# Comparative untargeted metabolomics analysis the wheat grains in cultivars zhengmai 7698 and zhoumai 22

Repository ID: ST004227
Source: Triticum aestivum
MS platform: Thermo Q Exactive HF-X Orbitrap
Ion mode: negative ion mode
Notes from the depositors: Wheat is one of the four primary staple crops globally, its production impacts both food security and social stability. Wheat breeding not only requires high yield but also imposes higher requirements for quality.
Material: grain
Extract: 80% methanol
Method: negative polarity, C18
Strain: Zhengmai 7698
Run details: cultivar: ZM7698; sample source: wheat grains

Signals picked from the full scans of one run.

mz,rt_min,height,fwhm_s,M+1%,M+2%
493.120,4.79,1.3e6,5,-,-
817.263,4.79,1.3e6,7,38,-
509.151,4.80,6.7e6,7,23,-
1281.415,4.80,3.0e6,4,53,24
829.163,4.80,1.6e6,8,-,-
223.065,4.80,1.4e6,8,-,-
1303.395,4.80,1.3e6,4,70,-
427.146,4.80,1.1e6,7,-,-
625.329,4.80,1.1e6,6,-,-
691.186,4.80,6.1e6,4,34,-
531.134,4.80,3.1e6,6,23,-
499.123,4.80,2.3e6,8,23,34
677.191,4.80,1.8e6,4,30,-
417.140,4.80,1.8e6,5,-,-
232.082,4.80,1.6e6,5,-,-
323.098,4.80,1.4e6,9,-,-
577.139,4.80,1.1e6,7,-,-
345.094,4.81,6.4e6,4,12,-
493.156,4.81,4.4e6,5,19,-
413.167,4.81,2.6e6,8,-,-
459.172,4.81,2.6e6,9,22,-
791.186,4.81,2.5e6,4,28,-
115.039,4.81,2.4e6,9,-,-
359.110,4.81,2.1e6,5,-,-
139.003,4.81,1.3e6,25,-,-
257.078,4.81,1.3e6,5,-,-
713.169,4.81,1.1e6,5,36,-
173.045,4.82,3.3e6,7,8,-
449.142,4.82,1.4e6,6,-,-
385.117,4.82,1.3e6,5,-,-
173.081,4.83,2.1e6,6,-,-
299.077,4.84,1.3e6,5,-,-
397.135,4.86,2.4e6,5,18,-
141.018,4.86,1.4e6,36,-,-
485.188,4.87,3.8e6,4,21,-
440.081,4.87,3.7e6,5,19,-
439.182,4.87,3.1e6,4,19,-
317.070,4.87,3.0e6,5,12,-
249.062,4.87,1.4e6,5,-,-
316.104,4.87,1.1e6,5,-,-
296.100,4.87,1.1e6,3,-,-
175.061,4.89,7.7e6,7,8,-
277.060,4.89,3.7e6,5,12,32
323.135,4.89,3.0e6,5,15,-
144.991,4.89,2.9e6,39,-,-
242.944,4.89,2.7e6,25,-,-
153.019,4.89,1.7e6,7,-,-
331.115,4.89,1.3e6,6,-,-
363.091,4.90,5.5e6,5,13,-
341.091,4.90,3.1e6,6,16,-
225.040,4.90,2.5e6,5,-,-
355.076,4.90,1.7e6,6,14,-
123.008,4.90,1.6e6,39,-,-
411.061,4.90,1.0e6,5,-,-
222.077,4.91,1.2e6,11,-,-
335.135,4.93,2.2e6,5,-,-
117.055,4.94,1.9e6,10,-,-
139.003,4.94,1.2e6,7,-,-
337.114,4.94,1.1e6,7,-,-
367.125,4.96,6.7e6,5,14,-
282.990,4.96,3.3e6,5,-,-
225.088,4.96,1.7e6,5,-,-
212.056,4.97,2.2e6,13,-,-
331.104,4.97,1.6e6,5,-,-
411.151,4.97,1.5e6,7,-,-
352.089,4.97,1.3e6,5,-,-
377.108,4.97,1.1e6,11,-,-
309.120,4.98,7.5e6,11,13,-
315.073,4.99,6.3e6,5,14,-
491.141,4.99,3.4e6,6,21,-
198.077,4.99,1.5e6,6,-,-
395.066,4.99,1.3e6,5,-,-
351.131,4.99,1.2e6,10,-,-
769.242,5.00,6.8e6,7,35,11
181.050,5.00,4.0e6,7,9,-
294.030,5.00,3.0e6,7,11,-
300.047,5.00,1.5e6,5,-,-
147.044,5.00,1.3e6,7,-,-
549.166,5.00,1.0e6,39,-,-
300.110,5.01,5.5e6,5,14,-
343.116,5.01,5.1e6,5,15,-
329.088,5.01,3.2e6,5,18,-
521.152,5.01,2.5e6,10,22,-
494.141,5.01,2.3e6,4,-,-
389.122,5.01,1.6e6,4,-,-
170.045,5.01,1.5e6,19,-,-
365.098,5.01,1.5e6,4,-,-
322.093,5.01,1.2e6,5,-,-
158.082,5.01,1.0e6,9,-,-
385.083,5.02,3.0e6,5,18,-
441.162,5.02,1.9e6,13,18,-
419.168,5.02,1.2e6,5,-,-
386.109,5.02,1.1e6,6,-,-
196.061,5.03,4.0e6,8,-,-
448.144,5.04,3.8e6,5,20,-
382.101,5.04,3.5e6,5,18,-
357.090,5.04,1.9e6,5,-,-
629.171,5.05,3.7e6,5,34,-
139.003,5.05,1.1e6,8,-,-
339.120,5.05,1.0e6,5,-,-
